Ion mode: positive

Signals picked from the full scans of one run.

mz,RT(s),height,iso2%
595.594,966,6.4e1,-
609.615,966,5.8e1,-
686.659,966,4.9e1,-
407.329,966,3.8e1,-
675.655,966,3.3e1,-
666.670,966,6.2e1,-
539.532,966,5.5e1,-
704.696,966,4.2e1,-
700.675,966,3.7e1,-
698.660,966,3.6e1,-
518.468,966,3.4e1,-
500.517,966,2.7e1,-
486.499,966,2.6e1,-
559.503,966,2.6e1,-
507.469,966,2.5e1,-
756.726,966,1.7e1,-
476.413,966,1.6e1,-
644.614,967,6.9e1,-
652.671,967,6.4e1,-
676.661,967,6.3e1,-
690.688,967,5.9e1,-
688.676,967,5.3e1,-
692.713,967,4.9e1,-
537.516,967,4.6e1,-
770.839,967,2.0e1,-
490.430,967,2.0e1,-
458.465,967,1.7e1,-
678.693,967,5.4e1,-
643.602,967,3.0e1,-
480.446,967,2.9e1,-
634.864,967,2.3e1,-
456.453,967,1.9e1,-
717.705,967,1.8e1,-
472.489,967,1.6e1,-
454.421,967,1.6e1,-
647.619,968,5.1e1,-
702.696,968,3.7e1,-
441.320,968,2.2e1,-
543.550,968,1.9e1,-
545.482,968,1.7e1,-
493.451,968,1.6e1,-
105.954,968,1.2e1,-
754.684,968,1.1e1,-
565.549,968,7.3e1,-
551.534,968,6.0e1,-
537.523,968,4.9e1,-
649.636,968,4.4e1,-
570.594,968,4.0e1,-
186.980,968,3.9e1,-
601.537,968,3.0e1,-
692.693,969,6.2e1,-
635.633,969,6.0e1,-
470.470,969,3.1e1,-
693.707,969,2.8e1,-
513.524,969,2.7e1,-
699.644,969,2.2e1,-
644.604,969,6.9e1,-
553.552,969,6.1e1,-
603.557,969,6.0e1,-
612.634,969,3.9e1,-
629.586,969,3.5e1,-
742.718,969,2.8e1,-
341.260,969,2.2e1,-
453.780,969,1.9e1,-
642.590,970,5.8e1,-
611.626,970,4.3e1,-
558.499,970,3.8e1,-
518.476,970,3.7e1,-
597.616,970,3.7e1,-
487.373,970,3.2e1,-
687.660,970,2.9e1,-
519.467,970,2.5e1,-
676.672,970,6.6e1,-
684.645,970,3.4e1,-
362.931,970,2.9e1,-
510.495,971,6.9e1,-
658.614,971,6.0e1,-
494.471,971,5.4e1,-
559.494,971,3.8e1,-
542.552,971,3.8e1,-
547.504,971,3.6e1,-
527.534,971,3.3e1,-
136.024,971,1.7e1,-
339.337,971,1.5e1,-
609.594,971,5.9e1,-
639.646,971,5.1e1,-
589.555,971,4.3e1,-
319.304,971,3.3e1,-
678.681,972,5.7e1,-
672.632,972,5.5e1,-
637.645,972,5.5e1,-
498.899,972,3.7e1,-
701.668,972,2.3e1,-
464.412,972,1.4e1,-
631.595,972,5.5e1,-
656.617,972,4.3e1,-
710.675,972,2.8e1,-
702.860,972,2.1e1,-
462.403,972,1.4e1,-
617.576,973,5.7e1,-
